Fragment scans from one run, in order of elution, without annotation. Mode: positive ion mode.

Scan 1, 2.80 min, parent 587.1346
peakList = [(86.0561, 1259), (112.0491, 2820), (122.0220, 1259), (129.0618, 1193), (136.0608, 10000), (168.0636, 1432), (207.0749, 1475), (216.0882, 1996), (272.1245, 1323), (314.1812, 1279), (333.1292, 1237), (378.6844, 1736), (385.1328, 1215), (400.2028, 1345), (421.1441, 1367), (431.1441, 1237), (442.1763, 1323), (475.0862, 1497), (492.0794, 1996), (501.0419, 1279), (547.2590, 1215), (570.1776, 1475)]

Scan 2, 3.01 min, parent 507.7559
peakList = [(116.0672, 2927), (127.0862, 1887), (155.0791, 2018), (171.0765, 2581), (173.0912, 2321), (178.0609, 2646), (195.0876, 5488), (196.0926, 1649), (286.1378, 10000), (287.1459, 3123), (325.1535, 1670), (329.1937, 1823), (339.1609, 2581), (353.2195, 2039), (365.1579, 2908), (365.1850, 4773), (366.1627, 4360), (383.1923, 6616), (421.7088, 2559), (438.2345, 2776), (440.2094, 2386), (507.7559, 2039)]

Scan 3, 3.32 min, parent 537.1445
peakList = [(169.0055, 517), (177.8027, 556), (205.0172, 6851), (206.0196, 1089), (206.8177, 611), (223.0279, 10000), (224.0282, 831), (225.0318, 486), (241.0382, 5664), (242.0393, 1058), (258.9644, 494), (259.0465, 1129), (278.7687, 478), (316.1963, 494), (352.9866, 588), (371.0816, 6460), (372.0843, 1019), (384.1075, 533), (389.1043, 760), (408.1111, 549), (493.1973, 580), (535.2859, 666)]

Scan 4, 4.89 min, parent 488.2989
peakList = [(87.0955, 1908), (91.0559, 1763), (107.0464, 1353), (133.0554, 1305), (133.0944, 1401), (135.1155, 1281), (185.1474, 1353), (199.1035, 1281), (208.9756, 1353), (226.8960, 1377), (235.1074, 1305), (248.0831, 1256), (265.1746, 1498), (276.1261, 1377), (333.1976, 1256), (340.2594, 1256), (393.8531, 1691), (400.7272, 1473), (432.2710, 1498), (470.2751, 2488), (472.3123, 1305), (488.3020, 10000)]

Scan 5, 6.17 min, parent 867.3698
peakList = [(437.1940, 395), (453.1695, 10000), (453.2288, 404), (454.1721, 2428), (455.1678, 1191)]

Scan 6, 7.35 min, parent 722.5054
peakList = [(89.0565, 2233), (90.0626, 1182), (104.1050, 1276), (126.0575, 1351), (133.0859, 1614), (173.1128, 1332), (177.1111, 2703), (184.0730, 10000), (210.1177, 1201), (220.0258, 1370), (248.2073, 1538), (251.1511, 1182), (265.2739, 1276), (291.2322, 2045), (298.3258, 1332), (335.2596, 1764), (427.2512, 1257), (578.5297, 1538), (579.5369, 1501), (585.4803, 1219), (687.4766, 1426), (722.4949, 2439)]

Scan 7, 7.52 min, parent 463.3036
peakList = [(81.0648, 934), (99.0270, 1168), (111.0386, 949), (113.0643, 1007), (121.0597, 1124), (149.0195, 891), (151.1039, 934), (173.1313, 964), (230.0931, 905), (255.2507, 891), (262.2307, 992), (273.0200, 949), (294.3135, 2510), (295.3148, 1168), (312.3301, 1519), (338.1632, 1080), (349.2018, 1110), (379.2023, 891), (392.2893, 1328), (396.0732, 934), (415.3626, 905), (463.3042, 10000)]

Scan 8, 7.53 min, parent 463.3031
peakList = [(98.9814, 564), (112.1214, 626), (127.0371, 449), (137.0657, 458), (140.0655, 634), (156.0739, 537), (161.0940, 458), (167.1393, 476), (175.0748, 537), (179.1008, 485), (186.0864, 485), (229.0929, 449), (251.1292, 458), (293.7737, 573), (294.3155, 2590), (295.3232, 485), (307.1662, 485), (337.1623, 546), (350.3578, 493), (429.2425, 458), (436.1559, 449), (463.3029, 10000)]

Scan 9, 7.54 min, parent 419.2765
peakList = [(106.0613, 1367), (143.1620, 1132), (145.0985, 1175), (147.0796, 1346), (148.0551, 1196), (155.0610, 1175), (162.0922, 1111), (187.0808, 1239), (193.0467, 1538), (213.0933, 1261), (221.0917, 1538), (223.0467, 1432), (253.1620, 1346), (264.2675, 1410), (265.2480, 1175), (272.1238, 1432), (289.0840, 1154), (333.1683, 1218), (355.2264, 1196), (382.1573, 1794), (383.2423, 1453), (419.2748, 10000)]

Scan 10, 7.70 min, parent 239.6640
peakList = [(95.0823, 2683), (105.0317, 3640), (105.0648, 2720), (113.1257, 2427), (115.0579, 2905), (116.0666, 2242), (119.0690, 2573), (135.8421, 2500), (151.0894, 2279), (157.0898, 3088), (157.0940, 2059), (161.0905, 3677), (167.0831, 2206), (168.0867, 2427), (174.0770, 4558), (181.1554, 2316), (199.1346, 2206), (204.1196, 10000), (205.7840, 2427), (210.1210, 2096), (218.1305, 6543), (223.1272, 2206)]

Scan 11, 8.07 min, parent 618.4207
peakList = [(107.0649, 7930), (121.0641, 7241), (184.0698, 7471), (205.1121, 8047), (227.0308, 7012), (230.2710, 9424), (234.0783, 6895), (247.2039, 10000), (251.1136, 6895), (264.2763, 9194), (286.1883, 6782), (290.0550, 6895), (291.1902, 6665), (302.1667, 7012), (321.2425, 7817), (331.3170, 7471), (346.2068, 6665), (350.2650, 8623), (377.3156, 6782), (433.3006, 6665), (573.4136, 6665), (615.5583, 7241)]

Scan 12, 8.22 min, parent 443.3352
peakList = [(55.9778, 1035), (85.0613, 1146), (101.0702, 1202), (103.0471, 1202), (121.1123, 1053), (126.1381, 1146), (136.9262, 1053), (147.1125, 1276), (149.1312, 1109), (156.1324, 1035), (164.9342, 1109), (199.0728, 1589), (208.1776, 1109), (215.1442, 1238), (247.2073, 980), (260.2260, 1035), (278.8116, 1202), (312.9841, 961), (343.3066, 961), (404.3447, 1165), (440.5013, 961), (443.3348, 10000)]

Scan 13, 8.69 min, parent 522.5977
peakList = [(116.0645, 461), (131.0841, 435), (132.1011, 421), (147.1161, 428), (157.0206, 421), (165.1208, 448), (179.1066, 448), (184.0717, 709), (219.2458, 535), (227.1390, 508), (245.2332, 461), (264.2678, 655), (265.2680, 475), (270.3113, 1263), (271.3217, 568), (329.2260, 575), (349.2915, 454), (352.3224, 421), (383.3553, 695), (519.4508, 428), (520.5886, 481), (522.5967, 10000)]

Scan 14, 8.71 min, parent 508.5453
peakList = [(95.0813, 1476), (109.1008, 895), (110.0601, 731), (126.0670, 933), (137.1290, 769), (141.1314, 782), (155.0863, 719), (240.0009, 769), (240.2781, 833), (241.1478, 757), (256.2629, 1324), (258.2870, 833), (267.1374, 1060), (282.2648, 795), (282.3123, 971), (286.3184, 933), (293.1176, 769), (360.2771, 782), (393.3021, 833), (463.3194, 870), (492.9905, 757), (508.5488, 10000)]

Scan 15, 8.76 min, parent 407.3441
peakList = [(52.8936, 603), (82.0614, 622), (86.0912, 565), (94.0740, 745), (124.0949, 547), (134.1079, 651), (135.1227, 565), (170.0953, 547), (182.0802, 1367), (184.0722, 2196), (196.0971, 612), (196.1474, 565), (201.9526, 612), (232.0365, 603), (234.2400, 651), (264.2669, 1809), (264.3148, 622), (265.2722, 782), (281.1169, 651), (309.1142, 735), (348.2485, 745), (407.3434, 10000)]

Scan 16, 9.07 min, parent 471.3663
peakList = [(86.0951, 555), (89.0563, 547), (118.0819, 1021), (121.1036, 514), (132.1067, 490), (135.1156, 514), (137.0985, 531), (140.0681, 539), (142.0275, 596), (203.1094, 506), (211.1539, 490), (232.2149, 506), (233.2217, 555), (240.2746, 539), (255.7689, 506), (272.2161, 555), (308.2965, 490), (355.3131, 555), (427.2578, 514), (437.3073, 563), (469.3172, 522), (471.3657, 10000)]

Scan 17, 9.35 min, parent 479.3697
peakList = [(89.0600, 5303), (132.1009, 3591), (179.1435, 3259), (184.0752, 3647), (201.1958, 3425), (212.0761, 3259), (228.2328, 5195), (240.2626, 4531), (245.9368, 3425), (254.2839, 10000), (258.2829, 9668), (270.3137, 3535), (282.3178, 9614), (291.1190, 4475), (318.1960, 4033), (329.1136, 3757), (419.3469, 8896), (420.3602, 5688), (464.5242, 7900), (477.3194, 4697), (479.3663, 7402), (479.3745, 6851)]

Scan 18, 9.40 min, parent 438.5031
peakList = [(99.0507, 1146), (109.0978, 1641), (114.0939, 1522), (134.0870, 1344), (135.1170, 1957), (137.1356, 1226), (140.0656, 1205), (184.0736, 1146), (196.9273, 1364), (199.1120, 1166), (207.0576, 1284), (219.2072, 1205), (270.3105, 1877), (280.0409, 1284), (301.2863, 1127), (319.3354, 1087), (320.1458, 1107), (326.3008, 2273), (328.1371, 1245), (336.3728, 1087), (373.3568, 1699), (438.5022, 10000)]

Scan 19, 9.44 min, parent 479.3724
peakList = [(95.0843, 5254), (101.0692, 4744), (113.0984, 4817), (139.1100, 4670), (166.0955, 5034), (179.1785, 5474), (183.0629, 4744), (184.0755, 4744), (226.2549, 6426), (228.2286, 6060), (229.2381, 6714), (230.2519, 4670), (254.2852, 6353), (256.2675, 5693), (258.2811, 10000), (282.3115, 7666), (312.3309, 4817), (389.1460, 5034), (419.3533, 7954), (420.6796, 5693), (464.5181, 7812), (477.3565, 4963)]

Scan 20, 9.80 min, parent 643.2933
peakList = [(119.0864, 454), (121.0140, 385), (132.1034, 724), (138.1035, 422), (145.0713, 479), (226.2231, 416), (262.2567, 718), (264.2655, 1046), (265.1717, 422), (281.2433, 385), (282.2820, 756), (283.2571, 510), (286.3096, 687), (341.3460, 441), (427.3263, 510), (473.3978, 410), (509.6077, 403), (510.1923, 485), (514.3348, 454), (567.2558, 517), (622.4334, 385), (643.2911, 10000)]

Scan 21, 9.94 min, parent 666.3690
peakList = [(175.0146, 569), (223.0507, 818), (252.2651, 781), (264.2670, 1094), (271.2056, 712), (279.1135, 1332), (280.1164, 887), (335.1762, 994), (336.1814, 719), (433.1513, 1669), (453.1239, 906), (454.1280, 606), (509.1852, 3162), (510.1891, 1088), (511.1999, 537), (522.4913, 825), (565.2479, 1857), (566.2551, 1400), (621.3104, 10000), (622.3102, 3606), (623.3206, 712), (666.3707, 662)]

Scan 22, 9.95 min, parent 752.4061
peakList = [(86.0949, 2194), (132.0991, 6704), (147.0775, 1503), (147.1136, 1580), (184.0725, 10000), (185.0757, 1503), (221.0892, 1580), (271.2057, 1703), (361.2721, 4280), (363.2870, 1442), (365.2513, 1519), (387.2921, 1533), (389.3064, 1411), (494.5773, 1580), (509.1853, 1472), (510.5596, 1626), (565.2404, 1641), (566.2446, 1458), (607.5637, 2316), (621.3071, 5415), (622.3057, 2163), (749.6285, 1580)]

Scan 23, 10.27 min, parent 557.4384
peakList = [(117.0925, 1214), (118.0850, 1287), (124.0903, 1613), (132.1027, 1033), (151.1138, 1123), (178.0996, 1014), (179.1916, 1014), (243.2138, 1087), (264.2822, 1087), (269.2573, 1051), (283.3106, 1214), (286.3065, 1123), (308.3315, 1014), (397.3723, 1631), (487.4134, 1087), (492.4557, 1014), (509.5517, 1648), (510.5467, 1758), (511.4176, 1087), (554.5676, 1631), (555.3143, 1014), (557.4372, 10000)]

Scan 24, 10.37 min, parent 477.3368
peakList = [(98.9820, 5273), (102.0726, 5181), (109.1025, 5728), (111.0797, 5454), (132.0962, 5820), (133.0874, 6548), (137.0098, 5728), (155.0064, 10000), (157.9207, 5547), (177.1667, 5273), (198.1799, 8271), (221.1241, 5361), (223.1358, 6001), (273.0985, 5728), (335.3328, 5820), (347.3059, 5361), (417.3741, 6001), (431.3907, 8091), (432.3532, 6182), (461.3514, 5273), (474.4026, 8091), (475.3629, 9180)]

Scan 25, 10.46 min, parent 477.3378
peakList = [(98.9834, 8827), (100.8871, 6473), (110.1014, 6823), (125.0619, 8707), (135.1163, 10000), (137.0951, 7293), (153.1608, 6823), (155.0089, 6120), (159.1145, 6353), (183.0892, 7413), (198.0053, 6353), (199.1875, 6590), (219.2128, 6707), (238.2570, 6823), (242.2842, 6943), (249.2583, 6943), (256.2932, 6120), (259.2005, 6237), (310.1941, 6237), (347.1763, 7293), (406.2970, 6473), (475.3832, 6473)]

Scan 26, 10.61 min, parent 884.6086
peakList = [(86.0984, 530), (184.0743, 852), (186.1171, 511), (197.1450, 474), (234.9460, 511), (253.2919, 511), (264.2755, 464), (266.9872, 464), (267.0164, 757), (305.9789, 1013), (311.2982, 568), (346.3549, 464), (460.2596, 483), (542.3958, 511), (553.2032, 464), (553.2687, 549), (706.5484, 635), (761.0371, 474), (882.4893, 1070), (882.6784, 776), (882.7705, 511), (884.6067, 10000)]

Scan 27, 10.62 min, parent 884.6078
peakList = [(131.1638, 771), (165.1667, 744), (166.0928, 812), (180.0575, 785), (199.1655, 704), (227.1924, 731), (259.1851, 704), (259.2075, 717), (268.0084, 717), (283.2571, 663), (305.0107, 690), (305.9782, 1772), (307.9861, 731), (481.2585, 717), (494.5573, 649), (520.4842, 690), (524.8469, 704), (583.1179, 798), (605.5786, 663), (780.5186, 812), (881.4926, 853), (884.6085, 10000)]

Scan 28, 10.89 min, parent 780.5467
peakList = [(86.0935, 1422), (100.0700, 1055), (146.9798, 2844), (184.0724, 10000), (355.0693, 1100), (356.0794, 967), (357.0634, 1544), (359.0369, 933), (431.0828, 1711), (465.2337, 1055), (495.2650, 1133), (551.3198, 1478), (575.5084, 956), (597.4802, 4590), (598.4832, 1455), (607.3894, 2034), (663.4547, 3254), (721.4810, 1466), (722.4780, 1022), (776.5112, 867), (777.5621, 900), (780.5485, 3633)]

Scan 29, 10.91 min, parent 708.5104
peakList = [(103.1236, 414), (184.0710, 2817), (205.1112, 419), (435.1890, 435), (439.2085, 471), (440.2069, 573), (495.2648, 3167), (496.2675, 2118), (497.2617, 424), (551.3264, 10000), (552.3302, 3125), (553.3340, 1089), (565.5385, 435), (607.3904, 7974), (608.3922, 2988), (609.4049, 455), (663.4530, 7046), (664.4540, 3887), (665.4529, 1110), (706.5662, 450), (706.6742, 409), (708.5143, 578)]

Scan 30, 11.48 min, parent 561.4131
peakList = [(89.0562, 2444), (109.0988, 3083), (118.1401, 2632), (123.0868, 2444), (124.0857, 3157), (193.1241, 2368), (205.1113, 2856), (217.1165, 2632), (268.2943, 2632), (281.2954, 3835), (282.2755, 10000), (306.2750, 2668), (308.2917, 9775), (309.2950, 3572), (493.1962, 2593), (501.4176, 3196), (503.4398, 7256), (504.4441, 3157), (522.5643, 2556), (558.5822, 3196), (559.4649, 2781), (561.4183, 3796)]

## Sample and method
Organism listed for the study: Pseudomonas aeruginosa group
Mass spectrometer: maXis
Study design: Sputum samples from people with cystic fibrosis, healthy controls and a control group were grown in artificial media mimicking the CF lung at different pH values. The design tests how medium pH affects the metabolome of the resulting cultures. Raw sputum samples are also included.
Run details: material: sputum culture in artificial CF medium; health: cystic fibrosis; setting: pH 5.5
Study: WinCF pH Experiments
MassIVE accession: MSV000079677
